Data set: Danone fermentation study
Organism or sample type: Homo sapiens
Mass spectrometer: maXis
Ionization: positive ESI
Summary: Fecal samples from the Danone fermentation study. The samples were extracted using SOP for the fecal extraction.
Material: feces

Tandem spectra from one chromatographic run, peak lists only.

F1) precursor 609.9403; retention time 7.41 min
BEGIN PEAKS
#1 117.0917 100
#2 164.9289 76
#3 175.1338 40
#4 195.0441 43
#5 215.1420 70
#6 227.0150 37
#7 233.1754 76
#8 273.1816 36
#9 291.2208 36
#10 302.7115 50
#11 367.2110 47
#12 384.8117 47
#13 385.4012 37
#14 393.3511 36
#15 418.2692 36
#16 562.3784 39
#17 588.3969 36
#18 593.3907 39
END PEAKS

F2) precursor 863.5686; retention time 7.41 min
BEGIN PEAKS
#1 115.0738 15
#2 116.0765 6
#3 127.1104 7
#4 142.9460 6
#5 150.0764 7
#6 211.0904 7
#7 211.1289 6
#8 300.0549 6
#9 481.1936 7
#10 550.7711 6
#11 575.3574 7
#12 758.9777 6
#13 762.1315 7
#14 770.3366 6
#15 855.4648 7
#16 861.1299 6
#17 861.5912 6
#18 863.5714 100
END PEAKS

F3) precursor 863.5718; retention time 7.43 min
BEGIN PEAKS
#1 157.1255 9
#2 164.9313 13
#3 234.1820 8
#4 260.2142 9
#5 286.8311 9
#6 290.8175 9
#7 326.2899 8
#8 384.3741 10
#9 385.8051 11
#10 458.2163 9
#11 523.3873 8
#12 592.8110 10
#13 707.3976 12
#14 808.5967 9
#15 817.5555 30
#16 860.8352 8
#17 861.5798 10
#18 863.5768 100
END PEAKS

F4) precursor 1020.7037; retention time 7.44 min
BEGIN PEAKS
#1 87.0445 76
#2 203.1272 14
#3 240.8928 15
#4 261.1682 31
#5 261.2379 21
#6 310.8658 14
#7 337.1076 14
#8 339.0331 20
#9 496.7216 19
#10 509.4054 14
#11 610.9382 15
#12 630.0695 17
#13 729.4534 14
#14 863.4374 15
#15 865.5678 18
#16 979.6397 30
#17 983.2034 17
#18 1020.7103 100
END PEAKS

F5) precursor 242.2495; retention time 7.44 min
BEGIN PEAKS
#1 142.9519 18
#2 240.1420 5
#3 242.2477 100
END PEAKS

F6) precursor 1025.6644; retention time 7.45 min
BEGIN PEAKS
#1 123.0846 4
#2 256.1227 4
#3 284.1602 4
#4 337.1068 7
#5 355.2429 4
#6 358.1998 5
#7 365.1337 3
#8 391.3210 3
#9 415.2267 3
#10 454.4919 4
#11 792.5342 4
#12 803.7594 4
#13 855.0535 3
#14 879.5853 3
#15 979.6603 15
#16 1021.7164 11
#17 1022.6987 4
#18 1025.6610 100
END PEAKS

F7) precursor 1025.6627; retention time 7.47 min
BEGIN PEAKS
#1 87.0388 10
#2 142.9505 6
#3 181.1138 5
#4 281.1280 5
#5 337.1048 12
#6 353.2461 5
#7 357.0692 5
#8 372.9405 5
#9 383.2844 5
#10 413.0267 5
#11 583.3793 5
#12 638.6954 5
#13 702.7812 7
#14 979.6639 7
#15 984.0747 5
#16 1021.7411 6
#17 1023.7090 6
#18 1025.6660 100
END PEAKS

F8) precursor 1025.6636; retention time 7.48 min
BEGIN PEAKS
#1 87.0458 12
#2 121.0995 6
#3 133.1052 6
#4 164.9306 10
#5 217.1436 6
#6 337.1093 8
#7 408.2730 9
#8 467.2207 8
#9 526.7668 7
#10 551.2936 7
#11 573.5955 7
#12 629.3364 6
#13 659.4028 7
#14 758.6616 6
#15 921.6085 11
#16 979.6575 18
#17 1022.6954 8
#18 1025.6581 100
END PEAKS

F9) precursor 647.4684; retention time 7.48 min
BEGIN PEAKS
#1 205.1298 2
#2 208.0954 3
#3 337.0117 2
#4 337.1040 100
#5 338.1023 14
#6 365.1419 3
#7 523.6978 2
#8 572.7310 2
#9 644.9252 2
#10 645.1328 2
#11 647.4719 19
END PEAKS

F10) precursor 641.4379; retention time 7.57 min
BEGIN PEAKS
#1 81.0267 6
#2 99.0792 7
#3 117.0924 6
#4 125.0723 6
#5 186.1240 16
#6 233.1658 6
#7 263.1530 5
#8 269.1074 5
#9 274.8682 6
#10 325.1994 13
#11 337.1003 11
#12 344.8223 6
#13 505.3630 6
#14 637.9014 5
#15 638.3614 8
#16 639.4600 7
#17 639.6329 6
#18 641.4398 100
END PEAKS

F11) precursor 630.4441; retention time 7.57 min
BEGIN PEAKS
#1 112.0487 8
#2 117.0917 16
#3 157.0997 6
#4 175.1298 8
#5 176.1412 6
#6 186.1265 15
#7 221.1932 6
#8 233.1726 9
#9 302.2215 7
#10 308.2949 30
#11 309.3026 7
#12 321.2919 10
#13 321.3268 37
#14 322.3289 14
#15 628.5576 12
#16 628.6198 100
#17 628.7789 7
#18 628.9147 7
END PEAKS

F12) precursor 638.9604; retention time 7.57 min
BEGIN PEAKS
#1 117.0925 68
#2 118.0932 19
#3 162.9988 21
#4 175.1373 30
#5 186.1182 24
#6 215.1478 55
#7 255.2392 19
#8 292.1988 21
#9 303.1654 20
#10 309.2570 19
#11 325.1963 19
#12 337.1022 100
#13 453.3545 19
#14 578.4405 22
#15 594.8542 20
#16 603.7618 24
#17 635.4037 20
#18 636.5941 40
END PEAKS

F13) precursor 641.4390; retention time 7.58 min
BEGIN PEAKS
#1 81.0310 3
#2 117.0894 17
#3 142.9439 4
#4 175.1331 7
#5 215.1469 4
#6 244.1676 4
#7 309.2911 3
#8 325.2018 4
#9 331.2229 4
#10 335.2947 3
#11 335.3464 5
#12 337.1020 6
#13 356.9266 3
#14 382.8251 2
#15 566.2842 2
#16 638.9636 3
#17 639.4612 13
#18 641.4363 100
END PEAKS

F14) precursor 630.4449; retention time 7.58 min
BEGIN PEAKS
#1 79.0610 8
#2 81.0321 26
#3 117.0909 37
#4 175.1340 23
#5 186.1256 7
#6 215.1360 11
#7 233.1663 12
#8 234.1726 8
#9 244.1605 7
#10 308.2966 22
#11 321.3272 67
#12 322.3190 8
#13 323.7153 7
#14 337.1065 8
#15 389.2509 10
#16 430.1205 8
#17 627.4542 7
#18 628.6127 100
END PEAKS

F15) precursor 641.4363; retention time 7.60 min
BEGIN PEAKS
#1 175.1264 4
#2 186.1341 4
#3 215.1453 6
#4 233.1788 6
#5 244.1645 4
#6 337.1042 7
#7 338.1047 7
#8 391.3224 3
#9 598.3985 3
#10 604.9881 4
#11 610.7864 3
#12 630.4492 5
#13 630.9468 8
#14 631.4487 4
#15 638.8696 3
#16 638.9592 10
#17 639.4588 6
#18 641.4357 100
END PEAKS

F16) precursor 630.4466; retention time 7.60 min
BEGIN PEAKS
#1 81.0300 16
#2 117.0925 16
#3 175.1302 32
#4 186.1270 30
#5 215.1514 10
#6 233.1770 30
#7 243.1277 10
#8 308.2967 31
#9 309.2963 11
#10 321.3239 24
#11 322.3293 24
#12 331.2175 9
#13 365.1446 9
#14 499.1877 9
#15 619.4180 9
#16 627.4256 26
#17 628.6113 100
#18 628.9162 9
END PEAKS

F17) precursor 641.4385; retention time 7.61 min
BEGIN PEAKS
#1 102.8946 3
#2 117.0929 7
#3 175.1326 8
#4 186.1231 6
#5 215.1455 4
#6 233.1786 4
#7 244.1664 5
#8 273.1901 5
#9 302.2067 3
#10 389.2588 3
#11 447.8091 3
#12 630.4352 3
#13 630.9546 3
#14 631.4507 3
#15 638.9571 11
#16 639.3961 3
#17 639.4660 10
#18 641.4374 100
END PEAKS

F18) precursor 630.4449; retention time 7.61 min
BEGIN PEAKS
#1 117.0917 62
#2 118.0949 11
#3 158.1124 7
#4 175.1375 21
#5 186.1250 12
#6 233.1743 8
#7 234.1736 10
#8 244.1574 10
#9 273.1926 12
#10 302.2217 16
#11 308.3008 34
#12 321.3269 48
#13 322.3356 14
#14 382.8702 7
#15 447.2952 11
#16 503.3401 9
#17 628.6160 100
#18 628.8881 8
END PEAKS

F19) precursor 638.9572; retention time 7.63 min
BEGIN PEAKS
#1 117.0893 100
#2 118.0995 26
#3 157.1017 57
#4 233.1733 30
#5 244.1656 36
#6 289.1608 30
#7 291.2157 38
#8 309.2711 29
#9 309.3113 26
#10 325.1963 45
#11 337.0971 43
#12 360.7513 27
#13 401.2618 32
#14 427.0015 39
#15 506.3243 27
#16 540.3106 27
#17 588.8790 28
#18 638.9482 78
END PEAKS

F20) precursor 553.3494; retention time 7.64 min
BEGIN PEAKS
#1 87.0466 13
#2 113.1294 7
#3 186.1111 8
#4 201.1306 6
#5 202.9883 6
#6 215.1455 7
#7 258.1734 8
#8 287.1893 7
#9 323.1168 7
#10 337.1008 8
#11 447.1118 7
#12 477.2447 7
#13 530.3398 8
#14 545.3853 10
#15 550.6229 16
#16 551.3157 7
#17 551.6420 17
#18 553.3491 100
END PEAKS

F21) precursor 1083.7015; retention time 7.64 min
BEGIN PEAKS
#1 87.0405 8
#2 88.0416 4
#3 157.0242 4
#4 165.0736 4
#5 298.2791 4
#6 458.2057 4
#7 502.7035 4
#8 804.2106 4
#9 903.4823 5
#10 941.2983 5
#11 951.3561 4
#12 1037.7040 6
#13 1038.7009 6
#14 1040.6865 5
#15 1079.7242 8
#16 1080.7300 5
#17 1081.7587 4
#18 1083.7035 100
END PEAKS

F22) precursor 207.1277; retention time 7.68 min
BEGIN PEAKS
#1 83.0593 4
#2 124.0842 13
#3 125.0693 4
#4 135.9270 3
#5 136.9524 4
#6 148.0795 7
#7 149.0673 4
#8 150.0649 5
#9 165.0879 4
#10 165.1137 33
#11 166.0974 26
#12 167.0993 5
#13 207.1243 100
END PEAKS

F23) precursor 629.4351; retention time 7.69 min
BEGIN PEAKS
#1 81.0327 17
#2 87.0448 17
#3 115.0778 36
#4 117.0923 30
#5 127.1135 12
#6 171.1046 13
#7 175.1334 22
#8 195.1494 9
#9 215.1146 12
#10 308.2939 39
#11 310.8258 10
#12 321.3279 100
#13 322.0635 10
#14 322.3255 16
#15 337.1070 11
#16 384.3574 9
#17 389.2675 9
#18 627.6127 11
END PEAKS

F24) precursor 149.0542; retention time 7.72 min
BEGIN PEAKS
#1 105.0377 100
#2 121.0415 39
END PEAKS

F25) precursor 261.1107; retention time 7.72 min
BEGIN PEAKS
#1 160.9562 4
#2 164.9314 14
#3 201.1334 5
#4 217.9765 5
#5 261.1096 100
END PEAKS

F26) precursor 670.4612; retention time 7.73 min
BEGIN PEAKS
#1 115.0738 9
#2 117.0928 18
#3 142.9488 12
#4 175.1302 8
#5 209.0757 11
#6 226.9533 8
#7 233.1613 10
#8 247.0482 10
#9 311.2578 8
#10 337.1016 18
#11 378.2855 10
#12 445.7946 9
#13 571.1515 9
#14 641.9371 11
#15 664.5350 13
#16 666.8596 10
#17 668.5345 13
#18 670.4578 100
END PEAKS

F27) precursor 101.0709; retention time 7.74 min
BEGIN PEAKS
#1 98.0074 16
#2 101.0705 100
END PEAKS

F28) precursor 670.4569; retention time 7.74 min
BEGIN PEAKS
#1 117.0901 5
#2 131.0715 4
#3 157.1012 5
#4 215.1387 8
#5 233.1832 5
#6 234.1812 5
#7 272.6980 4
#8 284.8645 5
#9 311.2906 5
#10 319.2242 4
#11 331.7385 5
#12 489.9620 4
#13 603.9477 4
#14 629.3195 5
#15 667.9550 8
#16 668.4808 19
#17 668.6046 7
#18 670.4561 100
END PEAKS

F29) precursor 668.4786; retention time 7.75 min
BEGIN PEAKS
#1 80.9484 32
#2 117.0890 100
#3 120.0880 35
#4 145.1201 35
#5 159.1414 34
#6 175.1351 38
#7 186.8014 46
#8 273.1842 39
#9 285.9945 35
#10 311.3015 43
#11 365.1377 38
#12 445.2626 32
#13 664.4376 38
#14 665.4510 36
#15 665.5197 34
#16 666.5093 32
#17 666.6548 81
#18 668.4728 38
END PEAKS

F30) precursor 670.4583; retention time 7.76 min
BEGIN PEAKS
#1 81.0324 7
#2 99.0786 6
#3 117.0896 9
#4 175.1345 11
#5 186.1243 7
#6 311.2596 4
#7 311.2893 7
#8 332.2354 4
#9 337.1042 4
#10 410.3716 4
#11 423.2760 4
#12 455.3863 5
#13 553.8693 4
#14 660.4774 6
#15 667.9827 16
#16 668.2648 5
#17 668.4790 9
#18 670.4582 100
END PEAKS

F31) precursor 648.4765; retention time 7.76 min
BEGIN PEAKS
#1 115.0707 2
#2 117.0911 15
#3 175.1351 13
#4 204.1534 3
#5 233.1815 3
#6 262.1993 3
#7 337.1069 100
#8 338.1041 8
#9 339.1201 2
#10 351.2657 3
END PEAKS

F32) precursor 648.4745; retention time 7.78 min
BEGIN PEAKS
#1 99.0803 4
#2 115.0771 3
#3 117.0901 9
#4 175.1335 11
#5 233.1776 6
#6 242.1224 2
#7 337.1043 100
#8 338.1096 14
END PEAKS

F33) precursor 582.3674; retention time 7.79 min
BEGIN PEAKS
#1 87.0440 28
#2 88.0347 4
#3 90.9735 4
#4 133.0840 5
#5 145.0839 6
#6 200.1265 4
#7 213.1121 6
#8 258.1594 4
#9 337.1093 4
#10 406.7697 5
#11 447.9294 7
#12 468.0983 4
#13 561.2947 4
#14 578.8720 4
#15 579.4075 5
#16 579.5697 4
#17 580.3862 8
#18 582.3610 100
END PEAKS

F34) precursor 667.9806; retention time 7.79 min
BEGIN PEAKS
#1 101.0970 16
#2 117.0914 100
#3 159.1341 19
#4 175.1300 26
#5 186.1256 33
#6 215.1439 25
#7 233.1760 21
#8 237.9634 23
#9 270.7063 16
#10 398.7885 27
#11 563.3864 23
#12 605.3875 16
#13 646.4387 17
#14 664.7285 15
#15 665.4270 17
#16 665.9944 29
#17 666.4457 24
#18 667.9837 47
END PEAKS

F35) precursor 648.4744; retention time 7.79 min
BEGIN PEAKS
#1 108.0803 3
#2 117.0910 8
#3 137.0868 2
#4 175.1348 22
#5 204.1365 2
#6 233.1735 5
#7 337.1058 100
#8 338.1098 11
END PEAKS

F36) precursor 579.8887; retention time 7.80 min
BEGIN PEAKS
#1 87.0434 100
#2 89.0581 18
#3 133.0819 23
#4 164.9351 20
#5 200.1214 61
#6 203.1215 27
#7 229.1386 21
#8 233.1743 22
#9 263.1645 19
#10 286.8336 19
#11 294.0448 19
#12 338.1140 19
#13 338.6808 23
#14 353.2256 17
#15 422.1072 18
#16 559.3531 24
#17 577.4201 40
#18 579.8866 56
END PEAKS

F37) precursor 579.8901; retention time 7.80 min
BEGIN PEAKS
#1 81.0280 14
#2 87.0442 100
#3 117.0897 21
#4 145.0820 14
#5 158.1339 16
#6 164.9289 20
#7 200.1208 20
#8 203.1240 17
#9 245.1948 13
#10 258.1664 14
#11 263.1222 17
#12 287.6814 19
#13 313.2390 17
#14 337.1116 36
#15 533.0048 13
#16 572.3761 14
#17 576.4985 15
#18 579.8926 62
END PEAKS

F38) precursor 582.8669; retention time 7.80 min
BEGIN PEAKS
#1 87.0434 32
#2 145.0728 5
#3 200.1147 7
#4 224.9408 5
#5 258.1686 7
#6 286.8107 5
#7 299.1412 9
#8 313.1992 5
#9 418.8251 5
#10 484.7554 5
#11 559.3664 5
#12 559.8785 10
#13 560.3568 5
#14 574.7931 6
#15 579.8954 12
#16 580.3935 8
#17 580.8972 13
#18 582.8665 100
END PEAKS

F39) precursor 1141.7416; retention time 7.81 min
BEGIN PEAKS
#1 87.0445 9
#2 203.1255 4
#3 262.9191 5
#4 266.8775 6
#5 336.9373 5
#6 349.2690 7
#7 598.3506 5
#8 693.1788 6
#9 712.3901 4
#10 759.3605 5
#11 763.4963 5
#12 807.4172 6
#13 807.5674 5
#14 1068.2384 5
#15 1095.7435 9
#16 1121.1233 5
#17 1138.7968 10
#18 1141.7469 100
END PEAKS

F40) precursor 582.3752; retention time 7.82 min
BEGIN PEAKS
#1 87.0438 20
#2 140.0787 3
#3 164.9337 5
#4 199.1393 4
#5 200.1254 6
#6 203.1357 3
#7 229.1437 8
#8 267.1543 4
#9 316.1816 3
#10 316.6950 4
#11 317.2016 3
#12 355.1149 3
#13 357.1951 3
#14 516.8907 3
#15 560.3792 3
#16 579.9003 9
#17 580.3818 13
#18 582.3721 100
END PEAKS

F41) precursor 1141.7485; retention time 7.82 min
BEGIN PEAKS
#1 87.0442 12
#2 262.8563 6
#3 264.8588 5
#4 287.1871 7
#5 299.1898 6
#6 300.9325 7
#7 337.1097 6
#8 385.2355 8
#9 486.4197 5
#10 754.8833 6
#11 918.1608 6
#12 1095.7549 7
#13 1096.7538 8
#14 1137.7883 19
#15 1137.9948 5
#16 1138.8265 7
#17 1140.1965 6
#18 1141.7427 100
END PEAKS

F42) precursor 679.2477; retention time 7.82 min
BEGIN PEAKS
#1 216.9316 2
#2 337.1036 30
#3 338.1027 6
#4 365.1360 100
#5 366.1435 25
#6 367.1324 5
#7 370.2832 2
#8 382.7348 2
#9 677.4052 7
END PEAKS

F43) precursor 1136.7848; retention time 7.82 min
BEGIN PEAKS
#1 87.0438 54
#2 140.0728 24
#3 175.1320 23
#4 203.1289 54
#5 258.0396 21
#6 310.9138 27
#7 337.0992 35
#8 363.8780 24
#9 381.1518 25
#10 536.6604 27
#11 560.8002 27
#12 656.7092 28
#13 881.4736 23
#14 978.5982 27
#15 1069.7019 23
#16 1096.7239 23
#17 1123.0879 21
#18 1136.7792 100
END PEAKS

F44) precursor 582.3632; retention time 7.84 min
BEGIN PEAKS
#1 84.0921 8
#2 87.0358 14
#3 101.0936 7
#4 140.0313 7
#5 151.1143 8
#6 198.0386 10
#7 201.1589 9
#8 203.1242 12
#9 204.1254 8
#10 242.2900 11
#11 271.1084 9
#12 286.0181 11
#13 331.1554 10
#14 385.2385 10
#15 493.7557 10
#16 579.8853 8
#17 580.3977 25
#18 582.3712 100
END PEAKS

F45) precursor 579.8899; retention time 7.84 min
BEGIN PEAKS
#1 87.0433 100
#2 177.0210 10
#3 203.1234 11
#4 229.1466 10
#5 233.1888 9
#6 258.1734 10
#7 262.9057 12
#8 322.9472 10
#9 345.1505 12
#10 365.1443 11
#11 405.8309 10
#12 442.8006 9
#13 517.3447 10
#14 533.3505 9
#15 559.3679 15
#16 560.8597 13
#17 577.4857 15
#18 577.6021 11
END PEAKS

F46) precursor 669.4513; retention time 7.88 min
BEGIN PEAKS
#1 96.0904 17
#2 99.0799 17
#3 117.0927 31
#4 157.1056 12
#5 186.1146 26
#6 203.1297 16
#7 286.8508 14
#8 289.0654 13
#9 293.1906 13
#10 302.2125 15
#11 389.2395 13
#12 645.6003 13
#13 659.4629 16
#14 659.9661 22
#15 666.9682 20
#16 667.4821 15
#17 667.5315 29
#18 669.4584 100
END PEAKS

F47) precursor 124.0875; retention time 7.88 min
BEGIN PEAKS
#1 116.9716 5
#2 124.0863 100
END PEAKS

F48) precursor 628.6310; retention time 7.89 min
BEGIN PEAKS
#1 171.0073 5
#2 184.8879 6
#3 208.9126 5
#4 214.1343 7
#5 223.0538 6
#6 262.1144 5
#7 307.3152 6
#8 308.2937 40
#9 309.2561 6
#10 321.3268 100
#11 322.3292 16
#12 323.3417 7
#13 337.0931 5
#14 338.1035 8
#15 490.7380 5
#16 625.2704 6
#17 626.4086 14
#18 626.9058 8
END PEAKS

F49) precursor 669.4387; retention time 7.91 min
BEGIN PEAKS
#1 81.0669 9
#2 116.0779 8
#3 117.0895 10
#4 185.1062 11
#5 186.1268 9
#6 215.1444 7
#7 225.1499 6
#8 302.9146 10
#9 323.0748 6
#10 365.1398 11
#11 448.2862 6
#12 579.1918 7
#13 595.9582 7
#14 617.3134 7
#15 666.9850 11
#16 667.3995 10
#17 667.5194 9
#18 669.4478 100
END PEAKS

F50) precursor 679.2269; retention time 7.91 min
BEGIN PEAKS
#1 100.0858 3
#2 117.0908 5
#3 135.1176 2
#4 184.9533 2
#5 204.1601 3
#6 225.9398 2
#7 268.2413 3
#8 317.8965 3
#9 337.1052 67
#10 338.1061 12
#11 365.1350 100
#12 365.8174 3
#13 366.1393 35
#14 367.0915 2
#15 367.1315 2
#16 445.2982 3
#17 469.7810 2
#18 677.4145 3
END PEAKS

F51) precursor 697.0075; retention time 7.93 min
BEGIN PEAKS
#1 81.0318 43
#2 115.0751 26
#3 176.1348 36
#4 177.1490 70
#5 193.1600 28
#6 234.1717 26
#7 243.2047 37
#8 266.8780 28
#9 286.2578 30
#10 326.8223 42
#11 333.0808 28
#12 337.1012 67
#13 338.1053 42
#14 385.2425 37
#15 670.4507 29
#16 672.8036 26
#17 695.3969 58
#18 696.9991 100
END PEAKS

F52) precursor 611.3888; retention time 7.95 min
BEGIN PEAKS
#1 81.0314 3
#2 87.0448 43
#3 124.0910 3
#4 145.0991 4
#5 200.1264 5
#6 203.1291 6
#7 214.1411 4
#8 229.1408 7
#9 258.1633 4
#10 261.1654 3
#11 295.1626 3
#12 316.7122 3
#13 435.8293 4
#14 589.3501 3
#15 608.9183 14
#16 609.3382 3
#17 609.4166 17
#18 611.3906 100
END PEAKS

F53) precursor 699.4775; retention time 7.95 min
BEGIN PEAKS
#1 81.0316 7
#2 117.0927 7
#3 162.9160 3
#4 175.1373 4
#5 184.0683 3
#6 186.1275 3
#7 193.1526 3
#8 215.1364 4
#9 233.1743 3
#10 311.2943 4
#11 312.3034 3
#12 331.2312 3
#13 654.0236 3
#14 688.9734 4
#15 696.9921 10
#16 697.3974 4
#17 697.4970 13
#18 699.4788 100
END PEAKS

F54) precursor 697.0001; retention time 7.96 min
BEGIN PEAKS
#1 117.0910 63
#2 164.9325 23
#3 175.1351 22
#4 179.1366 15
#5 215.1484 22
#6 232.1244 16
#7 233.1813 35
#8 244.1664 34
#9 270.8501 21
#10 273.1836 18
#11 284.8130 16
#12 310.2979 19
#13 329.1815 16
#14 337.1049 43
#15 371.2467 18
#16 407.3042 25
#17 688.5037 25
#18 697.0033 100
END PEAKS

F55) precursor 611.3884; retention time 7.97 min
BEGIN PEAKS
#1 87.0428 21
#2 88.0458 3
#3 190.9618 3
#4 200.1229 7
#5 218.9205 3
#6 229.1421 3
#7 258.1590 5
#8 261.1609 5
#9 262.1819 3
#10 283.2654 3
#11 301.0739 4
#12 588.3812 5
#13 588.8914 5
#14 598.6260 3
#15 607.8640 3
#16 608.9138 13
#17 609.4111 13
#18 611.3904 100
END PEAKS

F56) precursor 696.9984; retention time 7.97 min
BEGIN PEAKS
#1 117.0899 82
#2 176.1331 38
#3 186.1062 34
#4 204.1537 38
#5 231.0702 32
#6 244.1683 71
#7 246.8712 30
#8 273.1936 40
#9 291.2101 42
#10 302.2097 53
#11 331.2206 32
#12 487.3302 28
#13 512.1678 36
#14 585.4457 35
#15 678.0690 33
#16 688.4954 62
#17 688.9890 39
#18 696.9898 100
END PEAKS

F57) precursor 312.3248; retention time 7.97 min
BEGIN PEAKS
#1 85.0971 2
#2 88.0757 8
#3 111.1190 1
#4 149.0598 15
#5 155.1051 1
#6 169.1484 2
#7 195.1039 2
#8 228.0291 3
#9 246.8108 1
#10 264.8520 1
#11 270.2851 2
#12 290.8484 2
#13 312.3279 100
END PEAKS

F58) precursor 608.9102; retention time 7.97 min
BEGIN PEAKS
#1 87.0448 100
#2 117.0893 32
#3 200.1197 34
#4 203.1299 29
#5 229.1449 47
#6 258.1618 23
#7 261.1714 22
#8 267.1772 16
#9 355.2627 18
#10 357.1981 17
#11 453.3120 17
#12 496.3325 21
#13 588.3835 28
#14 588.8966 20
#15 605.9189 17
#16 606.9326 31
#17 607.3868 17
#18 608.9129 60
END PEAKS

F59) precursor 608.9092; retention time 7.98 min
BEGIN PEAKS
#1 81.0323 26
#2 87.0439 100
#3 87.9796 17
#4 123.1185 14
#5 142.9499 26
#6 174.8256 14
#7 192.1288 13
#8 193.0881 16
#9 200.1234 15
#10 258.1599 15
#11 267.1548 13
#12 287.1900 14
#13 399.2570 19
#14 561.3926 20
#15 566.0867 13
#16 566.1588 16
#17 583.9315 15
#18 606.4341 27
END PEAKS

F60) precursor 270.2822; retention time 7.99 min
BEGIN PEAKS
#1 80.9466 5
#2 170.1547 4
#3 211.2036 7
#4 252.2381 4
#5 270.2801 100
END PEAKS

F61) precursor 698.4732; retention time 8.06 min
BEGIN PEAKS
#1 147.1175 13
#2 149.0962 12
#3 164.9274 9
#4 215.1457 21
#5 233.1749 25
#6 310.8191 10
#7 331.2358 14
#8 337.1122 20
#9 365.2044 11
#10 366.1513 15
#11 389.2543 18
#12 406.3607 11
#13 447.3026 11
#14 597.4756 9
#15 619.3975 9
#16 688.4941 19
#17 689.4846 10
#18 698.4734 100
END PEAKS

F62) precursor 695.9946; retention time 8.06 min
BEGIN PEAKS
#1 87.0446 48
#2 101.0946 63
#3 117.0688 41
#4 125.8271 54
#5 128.1093 46
#6 186.1248 42
#7 215.1400 54
#8 266.1706 46
#9 337.1035 100
#10 344.2359 51
#11 389.2438 59
#12 407.3713 48
#13 505.3323 56
#14 539.1031 51
#15 555.2161 46
#16 595.0491 49
#17 688.3730 49
#18 693.4628 46
END PEAKS

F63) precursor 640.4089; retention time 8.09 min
BEGIN PEAKS
#1 81.0328 7
#2 87.0425 18
#3 88.0412 6
#4 99.0828 10
#5 101.0698 6
#6 106.0702 6
#7 229.1412 8
#8 231.2049 6
#9 258.2051 9
#10 281.8687 6
#11 283.2631 8
#12 311.2896 8
#13 337.1052 14
#14 432.3637 6
#15 597.4185 11
#16 637.9351 18
#17 638.4329 18
#18 640.4112 100
END PEAKS

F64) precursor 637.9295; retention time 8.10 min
BEGIN PEAKS
#1 87.0425 100
#2 108.0864 21
#3 121.0292 16
#4 176.0806 18
#5 200.1286 22
#6 203.1257 59
#7 283.2631 21
#8 316.1501 17
#9 324.3150 18
#10 337.1055 39
#11 474.8717 21
#12 591.1026 18
#13 598.9197 17
#14 634.1460 18
#15 634.4705 27
#16 635.4445 36
#17 635.9616 35
#18 637.9362 55
END PEAKS

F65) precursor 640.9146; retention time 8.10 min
BEGIN PEAKS
#1 87.0439 41
#2 144.0745 7
#3 145.0897 7
#4 196.9856 6
#5 198.0867 9
#6 258.1700 8
#7 325.1982 9
#8 336.3575 8
#9 337.1050 11
#10 475.2860 8
#11 617.8613 7
#12 631.4133 7
#13 637.5809 7
#14 637.9385 38
#15 638.4321 21
#16 638.4767 7
#17 638.9446 13
#18 640.9109 100
END PEAKS

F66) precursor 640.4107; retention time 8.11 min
BEGIN PEAKS
#1 81.0322 9
#2 87.0446 33
#3 145.0878 6
#4 200.1227 11
#5 203.1271 6
#6 229.1401 13
#7 258.1658 9
#8 261.1721 5
#9 287.1880 5
#10 308.2908 4
#11 311.2973 5
#12 325.2007 5
#13 337.1099 7
#14 617.4016 4
#15 637.9287 26
#16 638.4389 26
#17 638.6203 10
#18 640.4083 100
END PEAKS

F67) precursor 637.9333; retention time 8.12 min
BEGIN PEAKS
#1 81.0293 17
#2 87.0440 100
#3 88.0485 16
#4 101.0956 12
#5 117.0901 13
#6 145.0856 18
#7 200.1192 14
#8 203.1338 14
#9 221.1359 10
#10 233.1756 9
#11 283.2711 9
#12 308.2950 15
#13 325.1945 12
#14 337.1034 9
#15 506.3121 13
#16 597.2594 11
#17 617.4086 11
#18 637.9327 62
END PEAKS

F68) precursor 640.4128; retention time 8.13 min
BEGIN PEAKS
#1 87.0435 42
#2 141.0937 3
#3 200.1309 6
#4 203.1270 4
#5 258.1617 9
#6 262.1780 4
#7 271.2700 4
#8 283.2682 3
#9 335.3410 7
#10 336.3457 4
#11 337.1095 6
#12 341.1996 5
#13 416.1861 4
#14 475.2827 3
#15 617.4028 4
#16 637.9329 17
#17 638.4367 19
#18 640.4093 100
END PEAKS

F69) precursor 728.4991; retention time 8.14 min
BEGIN PEAKS
#1 117.0936 9
#2 175.1332 9
#3 186.1225 3
#4 215.1437 3
#5 233.1762 6
#6 244.1658 5
#7 291.2106 3
#8 313.1963 3
#9 317.8930 3
#10 337.1064 3
#11 487.3167 4
#12 724.5957 3
#13 725.4962 3
#14 725.5908 3
#15 726.0215 11
#16 726.1618 3
#17 726.5221 11
#18 728.4974 100
END PEAKS

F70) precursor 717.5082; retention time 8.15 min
BEGIN PEAKS
#1 81.0311 8
#2 87.0430 9
#3 117.0918 100
#4 118.0948 9
#5 157.1031 7
#6 175.1321 40
#7 186.1235 22
#8 215.1427 11
#9 233.1733 27
#10 244.1608 7
#11 273.1904 16
#12 291.2138 11
#13 300.2291 7
#14 331.2336 11
#15 337.0981 9
#16 349.2548 7
#17 392.2737 6
#18 679.4629 8
END PEAKS

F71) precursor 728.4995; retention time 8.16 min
BEGIN PEAKS
#1 81.0324 3
#2 117.0901 18
#3 157.1224 2
#4 175.1324 7
#5 186.1238 5
#6 195.8005 2
#7 215.1398 2
#8 233.1773 3
#9 244.1674 5
#10 273.1840 3
#11 337.1008 3
#12 371.2470 2
#13 545.3653 2
#14 724.6023 3
#15 725.5006 3
#16 726.0116 10
#17 726.5242 10
#18 728.4951 100
END PEAKS

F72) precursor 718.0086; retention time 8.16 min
BEGIN PEAKS
#1 99.0786 15
#2 115.0785 15
#3 117.0928 100
#4 118.0932 18
#5 131.0326 15
#6 175.1312 41
#7 186.1240 25
#8 215.1454 53
#9 233.1745 28
#10 244.1658 29
#11 248.1687 10
#12 273.1873 22
#13 291.2211 31
#14 302.2108 11
#15 389.2522 19
#16 406.3380 10
#17 447.3024 12
#18 505.3343 14
END PEAKS

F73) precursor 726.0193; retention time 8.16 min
BEGIN PEAKS
#1 115.0755 24
#2 117.0904 45
#3 175.1336 54
#4 187.2251 13
#5 215.1505 23
#6 224.1708 11
#7 233.1733 40
#8 234.1797 14
#9 244.1651 30
#10 291.2179 23
#11 302.2094 29
#12 331.2245 12
#13 337.1018 18
#14 349.2600 16
#15 718.0056 29
#16 720.5880 12
#17 723.5963 62
#18 726.0207 100
END PEAKS

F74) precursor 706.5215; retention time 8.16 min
BEGIN PEAKS
#1 115.0785 19
#2 117.0899 61
#3 118.1039 9
#4 137.1099 12
#5 146.1088 12
#6 175.1326 68
#7 191.1311 10
#8 204.1541 11
#9 233.1727 20
#10 262.1968 17
#11 282.2211 11
#12 291.2125 24
#13 313.2781 10
#14 337.1046 9
#15 365.1386 100
#16 366.1468 17
#17 703.6276 29
#18 704.6516 16
END PEAKS
